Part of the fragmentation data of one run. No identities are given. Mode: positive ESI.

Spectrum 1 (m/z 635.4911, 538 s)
-----
115.1123; 6%
117.0899; 4%
173.1530; 8%
175.1333; 3%
269.7200; 4%
298.7425; 3%
626.9744; 6%
627.4780; 8%
629.4576; 3%
635.4891; 100%
-----

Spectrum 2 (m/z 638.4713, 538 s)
-----
115.1130; 13%
117.0933; 9%
173.1541; 17%
626.9761; 14%
627.4777; 20%
627.9808; 11%
635.4899; 100%
635.9905; 100%
636.4919; 51%
638.4677; 94%
-----

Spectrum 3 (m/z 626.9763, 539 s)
-----
115.1110; 18%
173.1548; 29%
233.1734; 21%
269.7197; 16%
289.2353; 13%
298.7410; 14%
327.7619; 15%
356.7850; 22%
414.8273; 14%
626.9766; 100%
-----

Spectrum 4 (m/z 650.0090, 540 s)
-----
117.0913; 18%
173.1516; 22%
337.1043; 83%
338.1107; 14%
339.1038; 15%
646.3900; 14%
646.4541; 23%
646.9581; 28%
648.4355; 70%
650.0044; 100%
-----

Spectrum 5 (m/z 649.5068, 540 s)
-----
115.1114; 5%
337.1045; 20%
641.5067; 5%
645.2983; 5%
645.9550; 11%
646.0046; 5%
646.4544; 16%
646.9613; 9%
647.4584; 7%
649.5048; 100%
-----

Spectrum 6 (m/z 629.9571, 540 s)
-----
115.1114; 32%
117.0911; 39%
173.1545; 93%
231.1953; 33%
233.1763; 61%
269.7174; 59%
626.9759; 87%
627.4764; 100%
627.9780; 77%
629.9532; 32%
-----

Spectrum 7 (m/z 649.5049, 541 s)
-----
173.1509; 7%
337.1047; 16%
640.9864; 7%
641.4984; 4%
645.9546; 23%
646.4600; 15%
646.9585; 18%
647.4553; 5%
647.9597; 5%
649.5051; 100%
-----

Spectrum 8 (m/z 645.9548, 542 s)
-----
115.1122; 8%
117.0898; 9%
173.1527; 10%
231.1938; 8%
626.9826; 6%
637.4360; 15%
641.4869; 10%
641.9446; 16%
642.4514; 12%
645.9537; 100%
-----

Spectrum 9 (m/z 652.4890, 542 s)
-----
173.1539; 4%
337.1020; 12%
641.4874; 5%
648.9338; 6%
649.4305; 6%
649.5037; 100%
649.9359; 4%
650.0038; 69%
650.5078; 34%
652.4841; 25%
-----

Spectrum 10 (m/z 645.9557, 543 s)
-----
115.1101; 8%
117.0912; 10%
173.1539; 14%
637.9456; 6%
640.9922; 10%
641.9518; 8%
642.4518; 8%
642.9455; 6%
643.0039; 9%
645.9545; 100%
-----

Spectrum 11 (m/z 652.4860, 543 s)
-----
117.0911; 7%
173.1539; 8%
641.4918; 8%
648.9331; 11%
649.4323; 8%
649.5062; 100%
649.9308; 6%
650.0060; 82%
650.5070; 48%
652.4824; 36%
-----

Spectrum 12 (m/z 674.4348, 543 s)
-----
387.7701; 11%
640.4440; 79%
640.8618; 12%
640.9437; 100%
641.4521; 32%
642.4400; 15%
654.9439; 17%
663.4882; 11%
671.4932; 28%
672.0059; 28%
-----

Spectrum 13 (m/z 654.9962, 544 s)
-----
231.1958; 4%
626.9711; 4%
629.9586; 6%
651.0069; 4%
651.5085; 7%
651.9818; 100%
652.4827; 77%
652.9849; 56%
653.4888; 18%
654.9929; 6%
-----

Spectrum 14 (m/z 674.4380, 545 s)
-----
337.1011; 10%
640.3737; 14%
640.4458; 75%
640.9483; 100%
641.4448; 53%
641.9549; 10%
642.4462; 9%
671.4924; 13%
672.4905; 11%
674.4377; 18%
-----

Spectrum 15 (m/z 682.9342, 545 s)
-----
337.1054; 25%
365.1360; 31%
366.1436; 12%
639.7693; 8%
640.4449; 100%
640.9460; 83%
641.4510; 18%
655.2349; 9%
657.4229; 12%
682.9309; 38%
-----

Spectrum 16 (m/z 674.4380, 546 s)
-----
337.1015; 13%
365.1368; 12%
628.4792; 10%
640.4444; 100%
640.9427; 74%
641.4492; 30%
641.9539; 8%
654.9335; 14%
667.5607; 9%
671.5140; 11%
-----

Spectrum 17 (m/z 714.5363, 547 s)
-----
157.1229; 20%
640.4454; 52%
640.9451; 35%
641.4415; 15%
683.4288; 11%
711.9064; 13%
712.4007; 14%
712.5131; 11%
712.9836; 11%
714.5352; 100%
-----

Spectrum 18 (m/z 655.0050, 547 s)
-----
337.0977; 6%
626.9740; 7%
629.4565; 6%
629.9513; 5%
651.0245; 6%
651.5307; 6%
651.9809; 100%
652.4843; 100%
652.9828; 53%
653.4852; 20%
-----

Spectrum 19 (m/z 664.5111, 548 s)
-----
117.0969; 10%
173.1506; 13%
330.2460; 14%
375.9593; 10%
626.9863; 16%
656.0048; 18%
656.4968; 15%
660.4831; 17%
661.4960; 16%
664.5099; 100%
-----

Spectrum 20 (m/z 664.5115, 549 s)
-----
173.1527; 7%
231.1915; 5%
233.1722; 6%
327.7592; 6%
626.9811; 12%
627.4844; 6%
655.9965; 12%
656.4995; 14%
656.9973; 5%
664.5118; 100%
-----

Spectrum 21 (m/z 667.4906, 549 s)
-----
115.1102; 17%
173.1555; 9%
231.1945; 9%
233.1731; 12%
656.4900; 20%
657.0121; 10%
664.5124; 100%
665.0120; 76%
665.5126; 36%
667.4879; 74%
-----

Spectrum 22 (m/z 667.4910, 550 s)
-----
117.0916; 5%
173.1526; 10%
175.1324; 5%
231.1934; 5%
655.9982; 14%
656.4981; 8%
664.5115; 100%
665.0112; 85%
665.5123; 33%
667.4908; 52%
-----

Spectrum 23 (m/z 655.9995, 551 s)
-----
115.1113; 27%
117.0901; 14%
173.1540; 53%
175.1301; 15%
231.1942; 22%
233.1727; 30%
269.7167; 16%
327.7590; 15%
357.2753; 16%
655.9985; 100%
-----

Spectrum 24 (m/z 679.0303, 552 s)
-----
115.1144; 12%
337.1036; 27%
365.1346; 100%
366.1382; 41%
551.3212; 13%
671.0091; 15%
675.4717; 14%
676.4728; 25%
677.4604; 31%
679.0300; 93%
-----

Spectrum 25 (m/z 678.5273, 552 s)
-----
115.1126; 7%
337.1024; 21%
365.1361; 33%
366.1341; 14%
670.0039; 10%
674.9761; 21%
675.4726; 37%
675.9756; 11%
676.4886; 6%
678.5275; 100%
-----

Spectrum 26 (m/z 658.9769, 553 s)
-----
115.1106; 26%
173.1537; 71%
175.1328; 19%
231.1953; 32%
233.1733; 33%
269.7193; 30%
655.9960; 100%
656.4974; 62%
656.9982; 37%
658.9753; 32%
-----

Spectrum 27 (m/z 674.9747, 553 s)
-----
173.1541; 22%
269.7254; 15%
365.1351; 53%
640.9403; 16%
656.0004; 17%
666.4567; 15%
670.9727; 30%
672.4865; 24%
673.3643; 15%
674.9779; 100%
-----

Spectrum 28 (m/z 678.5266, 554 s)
-----
173.1537; 6%
337.1070; 9%
365.1355; 10%
366.1380; 5%
670.5091; 6%
674.9738; 16%
675.4750; 12%
675.9744; 13%
676.4753; 5%
678.5254; 100%
-----

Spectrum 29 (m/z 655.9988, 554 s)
-----
115.1113; 20%
117.0903; 14%
173.1534; 73%
231.1946; 34%
233.1750; 18%
269.7182; 19%
298.7388; 18%
327.7603; 17%
356.7818; 15%
656.0006; 100%
-----

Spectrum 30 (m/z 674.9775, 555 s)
-----
115.1119; 7%
117.0898; 7%
173.1536; 10%
365.1374; 13%
666.4592; 6%
666.9689; 11%
670.9724; 15%
671.4726; 15%
671.9726; 10%
674.9750; 100%
-----

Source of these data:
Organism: Homo sapiens
Acquired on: maXis
Study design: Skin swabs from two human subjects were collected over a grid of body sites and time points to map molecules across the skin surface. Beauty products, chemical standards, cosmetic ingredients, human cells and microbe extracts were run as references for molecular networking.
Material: skin swab
Title: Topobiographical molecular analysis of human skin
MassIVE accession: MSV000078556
